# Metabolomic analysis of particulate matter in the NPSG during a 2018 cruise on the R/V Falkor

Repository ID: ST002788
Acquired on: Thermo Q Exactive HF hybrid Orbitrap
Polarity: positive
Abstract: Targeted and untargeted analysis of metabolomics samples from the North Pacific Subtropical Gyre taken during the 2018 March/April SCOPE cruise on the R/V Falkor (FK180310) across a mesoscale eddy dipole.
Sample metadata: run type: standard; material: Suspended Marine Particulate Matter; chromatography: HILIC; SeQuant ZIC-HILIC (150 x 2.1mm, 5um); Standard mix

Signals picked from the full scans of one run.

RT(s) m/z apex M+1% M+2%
565 186.113 6.3e4 - -
565 226.034 4.9e4 - -
565 139.087 4.5e4 - -
565 408.223 4.4e4 - -
565 83.039 3.7e4 - -
566 153.055 9.9e4 - -
566 111.039 8.8e4 - -
566 157.028 6.9e4 - -
566 112.087 6.3e4 - -
566 280.999 5.1e4 - -
566 310.988 4.7e4 - -
566 455.962 4.3e4 - -
566 442.869 4.0e4 - -
567 266.160 4.9e4 - -
567 223.097 4.6e4 - -
567 143.070 4.3e4 - -
567 543.942 4.0e4 - -
567 114.103 4.0e4 - -
568 134.081 1.6e5 - -
568 189.076 1.6e5 - -
568 117.055 1.3e5 - -
568 122.082 5.4e4 - -
568 202.180 5.3e4 - -
568 156.102 4.9e4 - -
569 105.055 1.6e5 - -
569 103.039 7.0e4 - -
569 467.069 6.5e4 - -
569 221.102 5.6e4 - -
569 241.004 5.2e4 - -
569 99.041 4.8e4 - -
569 97.040 4.6e4 - -
569 231.123 4.5e4 - -
569 140.998 4.5e4 - -
571 808.134 1.4e5 50 -
571 238.129 1.3e5 - -
571 232.154 6.2e4 - -
571 218.003 5.0e4 - -
571 89.060 3.8e4 - -
571 247.167 3.8e4 - -
571 97.001 3.8e4 - -
572 171.065 1.0e5 - -
572 252.068 8.8e4 - -
572 325.125 5.9e4 - -
572 139.123 5.9e4 - -
572 320.170 5.8e4 - -
572 131.082 5.5e4 - -
572 269.138 4.7e4 - -
572 192.138 4.5e4 - -
573 211.096 8.0e4 - -
573 241.107 5.6e4 - -
573 364.233 5.5e4 - -
573 336.326 5.3e4 - -
573 184.057 5.1e4 - -
573 196.075 4.5e4 - -
573 327.001 4.0e4 - -
574 102.128 3.4e4 - -
575 425.084 7.5e4 - -
575 232.119 4.4e4 - -
575 123.142 3.8e4 - -
576 178.123 5.3e4 - -
576 258.134 5.1e4 - -
576 88.051 3.8e4 - -
577 306.155 6.1e4 - -
577 136.022 5.4e4 - -
577 136.112 5.1e4 - -
577 544.939 4.8e4 - -
577 135.117 4.4e4 - -
577 130.098 4.3e4 - -
578 115.059 6.0e4 - -
578 273.134 4.2e4 - -
579 163.075 6.3e4 - -
579 293.125 4.7e4 - -
579 245.139 4.0e4 - -
580 99.041 5.3e4 - -
580 65.012 4.1e4 - -
581 269.138 4.3e4 - -
581 135.067 4.1e4 - -
581 108.056 3.8e4 - -
582 362.217 8.6e4 - -
582 210.112 5.0e4 - -
582 228.123 4.4e4 - -
583 202.180 3.8e4 - -
583 107.050 3.4e4 - -
584 479.081 1.3e5 - -
584 142.048 3.8e4 - -
585 202.040 4.5e4 - -
586 113.097 3.4e4 - -
587 169.050 6.4e4 - -
587 224.128 3.5e4 - -
588 113.108 1.7e5 - -
588 136.062 1.6e5 - -
588 129.066 1.3e5 - -
588 168.113 1.2e5 - -
588 84.056 1.2e5 - -
588 138.103 1.1e5 - -
588 151.098 9.8e4 - -
588 157.170 9.5e4 - -
588 70.066 8.7e4 - -
588 167.093 7.8e4 - -
588 138.066 7.6e4 - -
